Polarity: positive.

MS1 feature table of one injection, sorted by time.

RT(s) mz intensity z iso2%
789 137.973 1.5e1 - -
789 595.409 6.1e0 - -
789 186.984 3.0e1 - -
789 112.522 2.4e1 - -
789 284.927 1.2e1 - -
790 165.993 2.0e1 - -
790 256.934 1.0e1 - -
791 102.133 8.1e0 - -
792 113.969 2.9e1 - -
792 145.965 1.9e1 - -
792 196.001 7.1e0 - -
792 185.996 6.1e0 - -
792 144.988 1.2e1 - -
792 100.963 7.9e0 - -
793 258.902 1.2e1 - -
793 531.396 1.2e1 - -
794 137.969 1.4e1 - -
794 101.011 1.0e1 - -
794 341.270 5.1e0 - -
794 243.897 2.6e1 - -
794 138.983 1.0e1 - -
794 182.196 6.1e0 - -
795 115.973 2.7e1 - -
795 117.964 9.1e0 - -
795 196.003 6.9e0 - -
795 149.022 6.4e0 - -
796 466.278 2.3e1 - -
796 527.446 7.1e0 - -
797 140.998 3.8e1 - -
797 145.963 2.1e1 - -
797 130.967 7.1e0 - -
797 241.892 2.0e1 - -
797 682.135 5.1e0 - -
798 302.984 2.5e1 - -
798 100.018 1.7e1 - -
798 101.073 1.5e1 - -
798 466.270 3.5e1 - -
798 482.414 2.0e1 - -
799 491.288 3.4e1 - -
799 537.203 1.8e1 - -
799 141.966 4.2e1 - -
799 154.969 2.5e1 - -
799 531.281 6.2e0 - -
800 145.958 2.2e1 - -
800 163.990 7.0e0 - -
800 111.125 6.8e0 - -
800 483.282 4.5e1 - -
800 165.996 1.7e1 - -
800 224.994 1.2e1 - -
800 435.266 1.1e1 - -
800 108.026 5.1e0 - -
801 526.441 1.8e1 - -
801 144.990 1.4e1 - -
801 142.992 1.3e1 - -
801 300.982 1.3e1 - -
801 137.976 1.1e1 - -
801 505.265 3.6e1 - -
801 448.258 2.5e1 - -
802 541.197 2.6e1 - -
802 158.972 1.4e1 - -
802 965.525 1.0e1 - -
802 291.614 1.0e1 - -
802 270.104 3.0e1 - -
802 112.521 2.9e1 - -
802 536.202 1.8e1 - -
802 101.011 7.9e0 - -
802 153.964 7.1e0 - -
803 466.281 2.7e1 - -
803 223.998 2.1e1 - -
803 641.131 8.1e0 - -
803 115.969 2.5e1 - -
803 448.274 2.0e1 - -
803 154.976 1.7e1 - -
803 126.970 6.1e0 - -
804 313.914 1.4e1 - -
804 128.956 8.1e0 - -
805 101.017 1.0e1 - -
806 256.924 1.4e1 - -
806 101.513 1.1e1 - -
806 102.094 1.3e1 - -
806 101.078 1.3e1 - -
806 138.973 1.2e1 - -
806 112.967 8.4e0 - -
806 201.010 7.1e0 - -
806 408.382 5.1e0 - -
807 156.996 8.2e0 - -
808 182.973 4.6e1 - -
808 115.968 2.5e1 - -
808 337.287 3.2e1 - -
808 110.025 2.1e1 - -
808 286.920 1.0e1 - -
808 128.957 8.1e0 - -
808 640.135 5.1e0 - -
809 186.984 3.4e1 - -
809 541.204 2.5e1 - -
809 142.996 1.3e1 - -
809 746.596 8.1e0 - -
809 421.353 7.1e0 - -
809 302.992 2.8e1 - -
809 103.966 5.8e0 - -
810 101.072 2.0e1 - -
810 125.970 1.0e1 - -
811 245.894 2.1e1 - -
811 224.001 2.5e1 - -
811 145.956 1.8e1 - -
811 158.966 1.2e1 - -
812 100.016 2.2e1 - -
812 270.100 2.1e1 - -
812 137.973 1.2e1 - -
812 141.995 3.1e1 - -
812 256.930 1.2e1 - -
813 182.968 3.9e1 - -
815 443.349 1.7e1 - -
815 290.622 1.5e1 - -
815 115.971 3.1e1 - -
815 417.253 2.0e1 - -
815 241.895 2.0e1 - -
815 537.197 1.6e1 - -
816 223.996 2.5e1 - -
817 141.001 3.7e1 - -
817 540.210 1.4e1 - -
818 140.996 2.7e1 - -
818 291.620 8.1e0 - -
818 108.964 5.1e0 - -
818 182.974 4.3e1 - -
818 110.021 2.3e1 - -
818 540.191 1.5e1 - -
818 639.163 1.5e1 - -
818 304.991 1.1e1 - -
818 154.970 9.1e0 - -
819 537.209 1.3e1 - -
819 114.018 9.1e0 - -
819 102.137 8.1e0 - -
819 312.269 4.3e1 - -
819 270.105 2.6e1 - -
819 536.186 1.2e1 - -
819 556.445 6.1e0 - -
820 539.204 3.9e1 - -
820 101.013 1.1e1 - -
820 223.996 2.2e1 - -
820 302.988 1.9e1 - -
821 169.986 7.1e0 - -
821 377.336 6.1e0 - -
821 145.962 2.7e1 - -
822 117.964 1.4e1 - -
822 113.969 2.2e1 - -
823 125.970 1.0e1 - -
823 491.174 9.1e0 - -
823 102.131 9.1e0 - -
823 537.196 7.1e0 - -
823 109.520 6.1e0 - -
824 112.521 3.3e1 - -
824 137.975 1.4e1 - -
824 154.974 1.7e1 - -
825 336.338 2.8e1 - -
825 101.511 1.2e1 - -
826 115.969 2.6e1 - -
826 100.015 2.1e1 - -
827 186.990 3.2e1 - -
827 113.966 1.7e1 - -
828 142.997 2.1e1 - -
829 141.963 3.5e1 - -
829 424.381 1.0e1 - -
829 215.892 1.0e1 - -
829 223.997 2.7e1 - -
830 144.988 1.7e1 - -
830 101.972 6.5e0 - -
831 113.969 2.4e1 - -
831 452.405 9.1e0 - -
831 791.601 7.1e0 - -
832 142.992 2.0e1 - -
832 364.333 8.4e0 - -
833 685.503 6.0e0 - -
833 258.918 1.1e1 - -
833 108.969 5.1e0 - -
834 165.990 1.6e1 - -
834 570.467 1.4e1 - -
834 117.967 1.2e1 - -
834 114.019 1.1e1 - -
834 102.094 9.1e0 - -
835 137.971 1.4e1 - -
835 440.435 5.9e0 - -
836 186.984 3.1e1 - -
836 142.994 2.3e1 - -
836 241.895 1.9e1 - -
836 156.993 1.1e1 - -
837 142.997 2.4e1 - -
837 435.268 5.1e0 - -
837 702.540 1.3e1 - -
837 101.014 1.1e1 - -
838 243.893 3.5e1 - -
839 466.415 7.7e0 - -
839 153.962 6.2e0 - -
839 287.924 6.1e0 - -
840 110.023 2.4e1 - -
840 114.018 1.2e1 - -
840 658.531 1.0e1 - -
840 188.978 7.1e0 - -
840 207.020 5.1e0 - -
840 614.497 1.4e1 - -
841 223.993 2.9e1 - -
841 187.991 7.1e0 - -
841 185.995 5.9e0 - -
841 509.419 5.1e0 - -
841 113.968 1.6e1 - -
841 100.960 9.1e0 - -
841 117.963 8.1e0 - -
841 598.516 6.1e0 - -
842 245.888 3.2e1 - -
842 113.517 5.1e0 - -
842 179.001 9.1e0 - -
843 243.893 3.9e1 - -
843 223.998 3.0e1 - -
843 100.013 1.9e1 - -
843 526.449 1.9e1 - -
844 570.473 1.5e1 - -
844 751.522 1.2e1 - -
844 100.956 7.3e0 - -
845 145.963 2.2e1 - -
845 291.619 1.0e1 - -
845 124.963 5.2e0 - -
846 466.429 1.3e1 - -
846 182.196 8.1e0 - -
846 110.524 5.1e0 - -
847 114.019 9.5e0 - -
847 223.993 2.7e1 - -
847 115.968 2.3e1 - -
847 286.910 1.1e1 - -
848 335.159 4.3e1 - -
848 245.890 2.6e1 - -
848 594.610 8.1e0 - -
848 291.613 9.6e0 - -
848 571.471 6.1e0 - -
849 182.976 3.7e1 - -
849 113.968 1.9e1 - -
849 312.264 1.9e1 - -
849 658.529 1.5e1 - -
849 641.116 1.1e1 - -
849 452.393 1.1e1 - -
849 144.994 1.2e1 - -
849 125.975 8.1e0 - -
849 149.027 7.1e0 - -
850 142.996 2.3e1 - -
850 145.960 2.2e1 - -
850 295.896 9.1e0 - -
850 702.521 1.2e1 - -
850 510.456 8.8e0 - -
851 182.970 4.1e1 - -
851 537.201 1.6e1 - -
851 269.106 1.1e1 - -
851 115.971 2.3e1 - -
851 284.923 2.1e1 - -
852 531.416 2.4e1 - -
852 101.014 1.4e1 - -
852 290.616 2.4e1 - -
852 313.921 8.1e0 - -
852 102.128 7.0e0 - -
853 243.897 4.6e1 - -
853 540.202 3.0e1 - -
853 117.970 1.1e1 - -
853 338.356 6.1e0 - -
854 102.134 1.0e1 - -
854 158.969 6.1e0 - -
854 111.985 6.1e0 - -
854 483.287 3.7e1 - -
855 685.131 1.1e1 - -
855 102.512 6.1e0 - -
855 153.955 5.1e0 - -
855 101.076 2.4e1 - -
855 117.964 9.1e0 - -
856 186.989 3.6e1 - -
856 223.997 2.7e1 - -
856 145.964 2.6e1 - -
856 241.892 2.2e1 - -
856 449.268 1.8e1 - -
856 619.451 1.3e1 - -
856 927.285 9.1e0 - -
856 378.365 7.1e0 - -
857 182.969 4.4e1 - -
857 115.967 2.4e1 - -
857 290.623 2.2e1 - -
857 113.970 1.4e1 - -
857 687.136 1.1e1 - -
857 570.472 2.1e1 - -
857 630.595 8.1e0 - -
858 113.022 3.0e1 - -
858 182.199 9.1e0 - -
859 165.996 2.1e1 - -
859 483.280 3.2e1 - -
859 454.440 1.0e1 - -
860 467.284 4.5e1 - -
861 186.990 3.3e1 - -
861 487.367 1.6e1 - -
861 144.988 1.6e1 - -
861 578.585 1.0e1 - -
861 140.962 6.2e0 - -
861 620.623 6.1e0 - -
861 456.456 6.1e0 - -
861 140.999 3.8e1 - -
861 117.964 1.1e1 - -
861 137.974 1.0e1 - -
861 239.246 9.1e0 - -
862 241.900 2.5e1 - -
862 112.519 2.5e1 - -
862 270.605 1.7e1 - -
862 580.222 1.2e1 - -
862 101.013 1.2e1 - -
862 550.534 8.1e0 - -
863 182.973 4.0e1 - -
863 101.073 2.0e1 - -
863 443.345 1.9e1 - -
863 291.623 1.3e1 - -
863 508.265 1.1e1 - -
863 146.988 5.1e0 - -
863 100.012 1.8e1 - -
863 156.998 1.1e1 - -
863 377.340 8.7e0 - -
864 483.286 2.6e1 - -
864 378.362 1.3e1 - -
864 272.113 1.0e1 - -
864 580.612 7.1e0 - -
864 284.925 2.3e1 - -
865 110.025 1.4e1 - -
865 468.276 1.1e1 - -
865 658.537 1.7e1 - -
865 290.619 1.7e1 - -
865 114.021 8.1e0 - -
865 391.224 6.1e0 - -
866 449.269 3.2e1 - -
866 112.523 3.0e1 - -
866 142.993 1.7e1 - -
866 338.359 1.0e1 - -
866 687.153 1.7e1 - -
866 685.146 1.4e1 - -
866 244.891 1.3e1 - -
867 141.002 4.3e1 - -
867 314.287 3.9e1 - -
867 355.304 1.3e1 - -
867 564.580 8.9e0 - -
867 485.295 3.7e1 1 -
867 125.971 1.0e1 - -
868 241.897 1.6e1 - -
868 967.558 1.5e1 - -
868 146.982 8.1e0 - -
868 142.997 1.7e1 - -
869 245.889 2.6e1 - -
869 145.960 2.4e1 - -
869 590.567 9.1e0 - -
869 100.964 8.1e0 - -
869 102.093 6.9e0 - -
869 115.970 2.8e1 - -
869 433.246 1.0e1 - -
869 608.614 7.9e0 - -
870 314.282 4.1e1 - -
870 620.604 9.1e0 - -
870 101.512 1.8e1 - -
870 102.132 1.2e1 - -
871 223.993 3.0e1 - -
871 543.215 2.3e1 - -
871 138.985 1.7e1 - -
871 110.022 1.7e1 - -
871 450.273 1.2e1 - -
871 271.104 2.8e1 - -
871 639.144 1.8e1 - -
871 440.445 7.1e0 - -
872 141.988 3.4e1 - -
872 291.621 2.3e1 - -
872 160.989 6.1e0 - -
873 101.076 3.0e1 - -
873 241.894 2.1e1 - -
873 622.629 9.1e0 - -
873 682.159 6.1e0 - -
873 145.964 2.2e1 - -
873 125.976 1.2e1 - -
873 114.017 1.2e1 - -
873 646.622 6.1e0 - -
874 182.969 3.8e1 - -
874 302.985 2.8e1 - -
874 927.264 1.4e1 - -
874 578.568 1.1e1 - -
874 102.100 9.9e0 - -
874 186.988 3.3e1 - -
874 284.917 2.5e1 - -
874 149.036 1.2e1 - -
874 715.215 1.0e1 - -
875 620.643 1.3e1 - -
875 520.492 1.1e1 - -
875 659.625 6.1e0 - -
875 223.993 2.9e1 - -
875 100.016 1.6e1 - -
875 113.969 1.3e1 - -
875 597.607 8.1e0 - -
875 487.346 5.1e0 - -
876 165.994 1.8e1 - -
876 454.451 1.0e1 - -
876 683.194 7.1e0 - -
876 112.521 3.2e1 - -
876 561.543 6.1e0 - -
877 141.991 3.8e1 - -
877 449.277 3.1e1 - -
